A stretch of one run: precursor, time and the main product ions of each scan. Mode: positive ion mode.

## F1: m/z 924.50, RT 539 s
<pre>
919.5632 68
915.9141 63
915.5552 87
914.9084 62
914.5478 74
913.5548 68
912.5512 82
910.2404 78
909.5717 100
905.5521 91
</pre>

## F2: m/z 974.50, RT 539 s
<pre>
972.3743 100
971.3748 86
958.5306 52
957.5582 62
957.2661 49
953.2511 46
952.4761 54
952.2578 56
951.9152 52
951.4645 82
</pre>

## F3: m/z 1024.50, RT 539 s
<pre>
1020.6163 43
1019.6264 45
1018.5936 100
1018.0601 24
1016.5875 31
1014.9557 23
1009.1212 23
1006.6039 27
1002.5990 23
1001.5901 30
</pre>

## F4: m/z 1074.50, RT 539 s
<pre>
1072.4753 22
1071.4613 20
1069.6049 24
1068.6130 21
1068.5555 22
1067.5911 61
1063.6384 49
1063.2806 21
1062.6389 100
1045.6364 21
</pre>

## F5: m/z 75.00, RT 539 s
<pre>
73.0640 5
72.0804 6
69.0456 26
61.0339 5
60.0437 11
59.0527 100
58.8781 6
58.0673 5
53.0400 6
53.0025 13
</pre>

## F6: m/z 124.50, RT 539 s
<pre>
121.0304 13
118.0874 100
93.0551 12
91.0534 11
77.0375 10
73.0648 21
65.0368 12
59.0720 22
59.0498 22
58.0643 72
</pre>

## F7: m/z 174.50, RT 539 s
<pre>
163.0351 81
162.1087 61
162.0529 42
149.0197 100
135.1014 44
135.0433 81
93.0688 38
91.0526 52
73.0640 36
59.0476 37
</pre>

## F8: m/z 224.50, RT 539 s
<pre>
222.1170 30
220.1819 37
219.0589 63
205.1595 91
165.0587 55
159.0678 47
149.0242 100
141.0087 34
93.0707 25
77.0393 29
</pre>

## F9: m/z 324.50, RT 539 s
<pre>
321.1327 50
317.1173 90
304.2147 100
303.1188 45
301.1334 64
199.1726 51
177.1133 60
133.0867 69
112.8971 62
89.0612 70
</pre>

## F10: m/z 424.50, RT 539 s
<pre>
421.2610 51
415.2588 22
413.2505 55
412.7460 100
405.2366 21
404.7356 42
404.2334 91
177.1115 33
133.0870 73
89.0590 55
</pre>

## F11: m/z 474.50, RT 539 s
<pre>
465.2703 31
453.2147 28
447.1171 32
445.1186 100
444.2931 32
443.2877 85
429.0894 56
369.1283 28
341.0201 60
133.0874 38
</pre>

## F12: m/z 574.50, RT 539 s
<pre>
567.3360 56
564.3577 68
562.3427 100
554.3349 54
553.8328 84
545.8242 46
545.3185 67
542.2848 51
133.0871 81
89.0605 46
</pre>

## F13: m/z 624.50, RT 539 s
<pre>
612.1769 44
611.1836 49
610.1814 100
609.3876 25
608.3795 84
606.3605 21
605.3145 35
604.3591 38
356.0757 22
355.0679 50
</pre>

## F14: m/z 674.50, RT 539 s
<pre>
669.3139 52
663.7695 43
663.2704 71
654.7614 37
652.4136 100
611.2455 41
253.1210 41
177.0898 78
133.0869 37
120.0810 56
</pre>

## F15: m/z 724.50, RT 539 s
<pre>
720.3881 9
719.3771 24
718.3704 32
717.7608 13
717.3668 100
713.3400 12
701.3884 9
699.7909 8
699.2880 13
698.7867 18
</pre>

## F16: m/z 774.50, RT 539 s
<pre>
764.4126 9
763.4048 24
762.3986 36
761.3946 100
759.3688 5
758.3608 7
757.3630 18
</pre>

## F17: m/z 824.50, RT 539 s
<pre>
809.4672 5
808.4638 11
807.4667 21
804.3942 7
803.3911 20
802.3926 41
801.3892 100
</pre>

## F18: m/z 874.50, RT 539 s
<pre>
868.5103 100
865.5103 50
863.5222 41
863.2114 37
858.3370 43
857.3333 78
853.5225 39
853.2823 52
852.5185 51
850.5379 42
</pre>

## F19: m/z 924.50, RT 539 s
<pre>
919.5675 62
915.5612 69
915.2272 70
913.5398 93
912.5339 100
910.2201 59
909.5429 75
908.5457 60
908.3023 63
905.5538 71
</pre>

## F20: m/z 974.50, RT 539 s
<pre>
972.3743 76
971.3754 100
961.5837 32
960.5863 36
957.5808 33
954.5369 39
952.9077 41
951.9186 33
951.4923 59
946.9272 32
</pre>

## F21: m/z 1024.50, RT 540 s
<pre>
1022.2278 32
1020.6118 39
1019.6140 58
1018.6075 100
1017.5263 34
1015.5924 32
1012.5684 42
1011.3179 39
1009.5115 47
1001.2304 30
</pre>

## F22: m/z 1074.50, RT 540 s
<pre>
1069.5710 27
1068.5848 28
1067.5847 63
1064.6241 28
1063.6232 64
1062.9985 33
1062.6156 100
1054.6023 29
1053.2699 22
1049.6030 24
</pre>

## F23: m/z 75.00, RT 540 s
<pre>
73.0671 6
72.0819 6
72.0461 7
69.0447 17
60.0825 6
59.0511 100
58.8779 6
58.0662 6
55.0554 10
53.0030 16
</pre>

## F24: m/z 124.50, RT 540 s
<pre>
122.0978 14
121.0276 11
118.0857 100
109.0118 11
77.0399 11
73.0652 19
65.0393 13
59.0711 15
59.0493 24
58.0661 36
</pre>

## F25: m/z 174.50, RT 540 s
<pre>
170.0946 20
163.0409 36
162.1123 26
162.0543 51
149.0217 100
135.1014 23
135.0432 57
133.0636 25
91.0534 41
73.0634 32
</pre>

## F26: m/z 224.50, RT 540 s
<pre>
220.1818 31
219.0582 39
205.1606 45
201.0485 25
165.0566 33
159.0657 35
149.0244 100
141.0074 33
93.0719 29
77.0386 21
</pre>

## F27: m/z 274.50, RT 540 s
<pre>
251.1912 5
205.0845 11
150.0253 18
149.0227 100
</pre>

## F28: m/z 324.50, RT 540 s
<pre>
318.2035 40
317.1170 69
315.1468 66
304.2106 100
301.1320 70
283.1027 50
177.1144 50
133.0869 72
112.8946 49
89.0610 60
</pre>

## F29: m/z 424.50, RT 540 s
<pre>
421.2589 49
415.2610 26
413.2476 50
412.7451 98
404.7363 44
404.2336 100
401.1884 26
177.1102 43
133.0851 86
89.0598 70
</pre>

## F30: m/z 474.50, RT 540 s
<pre>
467.2275 30
465.2655 33
446.1214 31
445.1223 85
443.2873 100
429.0901 58
342.0163 31
341.0201 93
133.0869 61
89.0609 32
</pre>

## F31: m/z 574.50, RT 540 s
<pre>
564.2986 38
563.3472 37
562.3432 76
553.8288 100
545.8171 38
545.3158 91
542.2770 57
177.1107 42
133.0845 77
89.0587 37
</pre>

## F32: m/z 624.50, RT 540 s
<pre>
612.1848 62
611.1797 66
610.1837 100
609.3900 32
608.3842 83
606.3644 35
604.3631 49
591.3555 42
587.3276 31
355.0712 67
</pre>

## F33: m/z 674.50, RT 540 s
<pre>
669.3052 39
663.2703 46
654.7598 35
654.2599 52
652.4132 81
497.1955 37
324.1542 41
177.0871 100
133.0845 36
120.0794 61
</pre>

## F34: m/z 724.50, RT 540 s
<pre>
719.3781 23
718.3655 34
717.7668 41
717.3668 100
713.3358 17
699.7867 22
699.2855 38
698.7852 47
324.1540 13
177.0868 28
</pre>

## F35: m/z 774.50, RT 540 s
<pre>
764.4163 7
763.4050 22
762.3984 35
761.3939 100
758.3646 8
757.3618 20
</pre>

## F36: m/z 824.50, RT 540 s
<pre>
809.4594 5
808.4633 13
807.4578 18
805.4156 13
804.3901 9
803.3895 21
802.3895 36
801.3867 100
</pre>

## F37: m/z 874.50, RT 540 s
<pre>
872.5310 39
870.5244 41
869.5049 53
868.5065 100
865.5107 46
864.5251 35
863.5217 43
857.3243 62
854.0285 48
853.5281 42
</pre>

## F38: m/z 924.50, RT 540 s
<pre>
920.5585 45
917.5405 53
915.5727 44
915.2194 49
914.5389 49
913.5356 81
912.5380 100
910.2271 41
908.5550 49
905.5609 45
</pre>

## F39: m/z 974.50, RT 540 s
<pre>
972.3661 51
971.3804 100
964.4670 40
962.5354 62
959.5519 43
958.5770 50
957.5820 67
952.2667 61
951.9309 52
951.4971 74
</pre>

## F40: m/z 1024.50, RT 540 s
<pre>
1021.6056 37
1020.6039 42
1019.6162 53
1018.5919 100
1010.5026 31
1009.2704 38
1007.5917 43
1006.5985 36
1001.5639 32
989.5992 39
</pre>

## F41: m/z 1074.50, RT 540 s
<pre>
1068.5931 42
1067.5814 65
1063.6371 55
1063.3091 16
1062.6102 100
1060.6084 20
1056.6102 16
1056.4005 22
1053.5217 27
1035.3077 16
</pre>

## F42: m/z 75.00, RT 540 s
<pre>
70.0643 17
69.0436 26
61.0395 9
60.0802 11
60.0437 13
59.0502 100
56.0461 5
55.0521 6
53.0360 5
53.0016 10
</pre>

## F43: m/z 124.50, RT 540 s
<pre>
122.0978 9
121.0280 13
118.0857 100
91.0528 17
81.0687 12
73.0635 19
65.0375 16
59.0708 20
59.0485 29
58.0637 59
</pre>

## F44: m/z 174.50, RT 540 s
<pre>
163.0382 45
162.1131 52
162.0546 71
161.0902 49
149.0230 100
135.1002 52
135.0434 99
132.0815 49
107.0484 51
91.0549 62
</pre>

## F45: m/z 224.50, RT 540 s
<pre>
220.1829 36
219.0588 65
205.1592 78
165.0563 33
159.0670 27
149.0249 100
141.0079 33
121.0642 26
93.0715 25
77.0386 33
</pre>

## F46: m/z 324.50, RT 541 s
<pre>
321.1371 44
318.1948 65
317.1138 58
309.1912 50
304.2137 100
301.1323 47
241.0943 58
133.0872 70
112.8942 46
89.0591 49
</pre>

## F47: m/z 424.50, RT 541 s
<pre>
421.2617 40
415.2596 21
413.2475 47
412.7495 100
404.7390 29
404.2342 96
393.2295 23
177.1135 32
133.0870 92
89.0602 53
</pre>

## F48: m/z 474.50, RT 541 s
<pre>
465.2668 40
447.1181 40
445.1168 87
444.2924 35
443.2814 100
430.0930 35
429.0914 65
342.0172 41
341.0180 100
133.0846 58
</pre>

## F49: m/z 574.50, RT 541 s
<pre>
569.2998 32
564.3276 79
562.8431 54
562.3415 93
554.3290 63
553.8301 100
545.8166 46
545.3167 80
133.0852 66
89.0585 37
</pre>

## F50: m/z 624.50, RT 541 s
<pre>
617.4633 28
612.1855 38
611.2864 25
611.1848 52
610.1817 100
609.3809 33
608.3864 89
606.3682 43
604.3621 36
355.0698 63
</pre>

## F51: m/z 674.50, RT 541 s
<pre>
669.3070 23
663.2657 33
654.7628 34
654.2614 52
652.4097 39
611.2455 42
497.1997 30
324.1553 41
177.0869 100
120.0795 55
</pre>

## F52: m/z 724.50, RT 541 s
<pre>
719.3813 20
718.3720 29
717.7691 29
717.3670 100
713.3387 15
699.7933 22
699.2925 44
698.7906 45
324.1559 17
177.0879 33
</pre>

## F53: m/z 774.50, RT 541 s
<pre>
764.4092 6
763.4000 23
762.3966 38
761.3923 100
758.3607 8
757.3611 22
</pre>

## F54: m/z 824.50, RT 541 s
<pre>
808.4619 10
807.4500 23
806.4199 20
805.4173 46
804.3896 6
803.3875 21
802.3904 35
801.3833 100
</pre>

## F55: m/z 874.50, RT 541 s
<pre>
872.5311 44
869.5161 46
868.5015 94
866.5220 48
865.5168 46
863.2112 53
857.3260 100
855.5179 46
853.5262 51
853.2722 42
</pre>

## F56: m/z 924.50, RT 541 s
<pre>
922.2155 61
921.4817 53
919.5674 54
915.5608 77
914.5374 66
913.5502 78
912.5527 100
908.2623 52
905.5319 54
900.5715 62
</pre>

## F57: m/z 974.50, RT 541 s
<pre>
972.3762 64
971.3807 70
965.4848 80
964.4957 61
959.5708 60
957.5444 64
956.5711 47
952.5204 69
952.2573 55
951.4810 100
</pre>

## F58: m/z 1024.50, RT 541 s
<pre>
1021.6006 36
1020.6111 38
1019.6127 55
1018.6126 100
1016.6182 32
1011.2831 33
1010.9362 28
1010.2932 27
1004.5861 37
1002.6048 42
</pre>

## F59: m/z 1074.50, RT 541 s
<pre>
1070.6041 15
1069.5991 21
1068.5896 21
1067.5697 40
1064.6283 19
1063.6287 56
1062.6243 100
1055.5278 17
1054.5841 14
1053.5100 23
</pre>

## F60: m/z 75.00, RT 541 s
<pre>
72.0804 6
72.0427 5
69.0426 18
61.0325 10
60.0448 10
59.0504 100
53.0391 10
53.0012 5
</pre>

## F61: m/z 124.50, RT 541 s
<pre>
119.0900 15
118.0871 100
108.0805 14
107.0680 16
73.0653 19
72.0817 33
65.0368 21
59.0717 24
59.0491 31
58.0643 74
</pre>

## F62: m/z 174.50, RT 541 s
<pre>
163.0405 53
162.1121 47
162.0562 58
149.0276 100
135.0467 62
134.0647 53
107.0505 65
91.0553 70
73.0655 47
55.0555 45
</pre>

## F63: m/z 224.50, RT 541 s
<pre>
220.1837 31
219.0564 41
217.1076 28
205.1598 61
201.0463 25
165.0550 27
159.0642 28
149.0235 100
141.0049 36
129.0687 25
</pre>

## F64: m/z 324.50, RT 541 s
<pre>
319.1261 34
317.1080 41
307.2404 44
304.2096 100
303.1334 42
283.1056 54
245.1422 42
241.0953 51
226.0703 46
133.0836 39
</pre>

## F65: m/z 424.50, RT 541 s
<pre>
421.2560 38
413.2484 27
412.7463 82
404.7343 30
404.2320 73
392.7506 42
384.2352 43
177.1105 49
133.0845 100
89.0584 75
</pre>

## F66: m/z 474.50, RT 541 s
<pre>
465.2714 48
457.2637 52
453.2056 35
446.1195 41
445.1190 67
443.2813 100
429.0904 58
341.0167 71
133.0856 59
89.0606 40
</pre>

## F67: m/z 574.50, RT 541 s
<pre>
569.2819 30
564.2975 50
562.8456 54
562.3458 88
554.3344 77
553.8318 100
545.8171 44
545.3184 98
133.0856 70
89.0586 42
</pre>

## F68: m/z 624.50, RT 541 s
<pre>
612.1786 51
611.1894 58
610.1876 100
609.3934 31
608.3828 82
606.3725 34
604.3591 41
356.0712 27
355.0724 54
133.0858 37
</pre>

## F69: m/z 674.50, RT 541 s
<pre>
669.3076 24
663.2684 26
654.7629 33
654.2616 38
652.4085 36
611.2422 40
497.1963 33
324.1565 38
177.0873 100
120.0798 52
</pre>

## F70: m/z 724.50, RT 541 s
<pre>
719.3766 25
718.7693 27
718.3729 28
717.7632 53
717.3685 96
699.7935 51
699.2901 100
698.7892 85
324.1564 25
177.0874 58
</pre>

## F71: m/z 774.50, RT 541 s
<pre>
767.4603 7
765.4360 4
764.4102 8
763.4053 25
762.3978 35
761.3933 100
758.3677 8
757.3660 18
</pre>

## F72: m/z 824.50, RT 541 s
<pre>
808.4391 12
807.4338 27
806.4240 40
805.4194 100
803.3960 12
802.3936 23
801.3913 67
</pre>

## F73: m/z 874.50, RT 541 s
<pre>
872.5411 60
869.5205 67
868.5131 100
862.5253 54
857.3372 83
856.5290 65
853.5248 62
853.2886 50
852.5316 61
850.5273 58
</pre>

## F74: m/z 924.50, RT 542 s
<pre>
918.5596 69
915.5695 88
914.5422 100
913.5457 81
912.5314 71
912.0543 60
909.5593 95
909.2307 73
905.5671 74
901.5670 57
</pre>

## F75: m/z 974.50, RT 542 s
<pre>
972.3852 69
971.3734 69
969.9397 56
960.5602 67
957.5446 51
952.9061 69
952.5695 74
951.9193 48
951.4833 100
946.9235 49
</pre>

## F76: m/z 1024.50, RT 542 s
<pre>
1020.6172 33
1019.5964 24
1018.6057 100
1015.5994 29
1012.6016 24
1011.5044 23
1007.5792 23
1006.5920 30
1002.5897 26
1001.6031 38
</pre>

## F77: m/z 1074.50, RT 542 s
<pre>
1071.4441 21
1068.5929 40
1067.5846 63
1064.6515 19
1063.9777 20
1063.6223 79
1062.6276 100
1054.6039 19
1053.5431 24
1045.6190 27
</pre>

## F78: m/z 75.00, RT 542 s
<pre>
72.0782 8
70.0616 7
69.0446 18
61.0261 7
60.0790 15
60.0452 8
59.0501 100
57.0542 5
53.0020 12
51.0208 8
</pre>

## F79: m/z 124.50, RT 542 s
<pre>
121.0287 15
119.0842 8
118.0875 100
115.0877 9
108.0840 10
73.0663 18
65.0388 11
59.0734 15
59.0494 26
58.0661 54
</pre>

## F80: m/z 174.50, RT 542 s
<pre>
163.1191 42
163.0413 69
162.0566 66
149.0247 100
135.1096 41
135.0459 58
133.0679 53
115.0549 41
93.0660 41
91.0548 83
</pre>

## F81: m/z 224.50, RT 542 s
<pre>
219.0583 48
205.1597 73
201.0446 35
188.0721 31
177.1268 22
165.0558 26
159.0675 32
149.0241 100
141.0070 40
130.0679 24
</pre>

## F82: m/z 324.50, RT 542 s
<pre>
317.1133 64
304.2155 100
301.1343 64
241.0980 49
205.0926 45
197.9272 58
177.1097 46
133.0838 69
89.0608 43
59.0597 51
</pre>

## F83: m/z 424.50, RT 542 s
<pre>
413.2513 27
412.7486 41
404.2293 47
393.2509 23
392.7531 48
384.2380 42
177.1135 42
133.0870 100
89.0601 100
87.0444 23
</pre>

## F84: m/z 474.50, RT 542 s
<pre>
457.2667 40
446.1183 36
445.1201 90
443.2818 99
430.0862 39
429.0873 75
343.0174 32
342.0192 34
341.0164 100
133.0843 59
</pre>

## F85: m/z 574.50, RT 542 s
<pre>
564.2969 29
562.8511 42
562.3481 87
554.3370 57
553.8354 100
545.8239 50
545.3202 75
177.1141 29
133.0865 52
89.0603 34
</pre>

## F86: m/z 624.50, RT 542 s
<pre>
612.1846 48
611.1830 63
610.1869 100
609.3895 45
608.3858 93
606.3718 57
604.3486 63
597.8528 31
355.0706 68
133.0843 34
</pre>

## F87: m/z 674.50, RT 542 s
<pre>
663.7654 45
663.2712 53
654.2640 40
653.4148 45
652.4119 73
611.2390 44
497.1951 35
324.1566 53
177.0867 100
120.0794 61
</pre>

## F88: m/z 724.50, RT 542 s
<pre>
718.3681 36
718.2607 27
717.7617 41
717.3670 100
699.7900 28
699.2887 65
698.7868 56
324.1539 29
177.0869 62
120.0792 27
</pre>

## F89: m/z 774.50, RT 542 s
<pre>
768.4603 5
767.4655 11
764.4044 9
763.4031 25
762.3948 36
761.3931 100
758.3606 7
757.3621 16
755.7192 6
</pre>

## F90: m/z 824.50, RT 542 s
<pre>
824.4887 26
808.4500 9
807.4318 24
806.4257 40
805.4213 100
803.3912 8
802.3971 16
801.3892 36
</pre>

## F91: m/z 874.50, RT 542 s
<pre>
872.5480 37
870.5230 33
869.5175 62
868.5028 100
864.5187 35
863.5359 41
857.3297 51
853.5234 44
853.2859 38
853.0230 42
</pre>

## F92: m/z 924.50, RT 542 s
<pre>
919.5624 57
915.5718 70
915.2199 56
914.5612 57
913.5510 82
912.5406 100
909.5663 67
909.2829 91
907.4505 50
905.5629 56
</pre>

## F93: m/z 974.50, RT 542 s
<pre>
972.3611 49
971.3820 79
968.8346 47
958.5548 70
957.9357 50
957.5704 72
952.5879 53
951.9218 90
951.4957 100
946.5862 50
</pre>

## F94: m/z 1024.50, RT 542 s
<pre>
1021.5977 50
1020.6154 44
1019.6096 55
1018.6055 100
1016.6011 65
1009.4836 41
1006.6060 43
1003.5806 59
994.9544 42
989.6067 43
</pre>

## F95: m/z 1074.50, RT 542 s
<pre>
1071.4175 29
1069.5646 19
1068.5969 30
1067.5857 50
1064.6403 27
1063.6267 58
1062.6312 100
1059.6100 23
1053.5233 39
1053.2891 18
</pre>

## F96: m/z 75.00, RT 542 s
<pre>
72.0834 8
70.0642 10
69.0438 22
65.0380 4
60.0818 6
60.0454 5
59.0526 100
56.0493 6
55.0543 7
53.0030 9
</pre>

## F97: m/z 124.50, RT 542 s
<pre>
122.0962 7
121.0298 10
118.0869 100
114.0909 14
91.0552 9
73.0652 15
65.0394 12
59.0727 14
59.0508 14
58.0658 53
</pre>

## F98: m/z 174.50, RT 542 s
<pre>
162.1138 45
162.0552 56
158.0982 42
149.0249 100
135.0446 80
133.0632 54
121.0987 57
91.0530 74
84.9594 52
73.0643 46
</pre>

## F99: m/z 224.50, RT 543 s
<pre>
220.1822 24
219.0558 55
217.1095 33
205.1582 100
188.0699 31
165.0562 31
160.0731 28
159.0662 28
149.0224 82
93.0686 27
</pre>

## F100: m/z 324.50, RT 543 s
<pre>
321.1342 52
317.1130 58
305.2244 59
304.2119 100
301.1313 99
241.1021 57
197.9267 54
133.0866 81
89.0605 47
85.0292 65
</pre>

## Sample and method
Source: Homo sapiens
Mass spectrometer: TripleTOF 5600+
Study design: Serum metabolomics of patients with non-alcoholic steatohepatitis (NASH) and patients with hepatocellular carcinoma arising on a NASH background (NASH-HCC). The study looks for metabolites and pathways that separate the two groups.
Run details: material: serum; method: SWATH positive mode; clinical group: NASH with hepatocellular carcinoma
Dataset: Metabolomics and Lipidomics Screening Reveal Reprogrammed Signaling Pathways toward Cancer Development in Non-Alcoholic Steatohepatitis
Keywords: NASH, HCC, Cancer, Metabolomics
MassIVE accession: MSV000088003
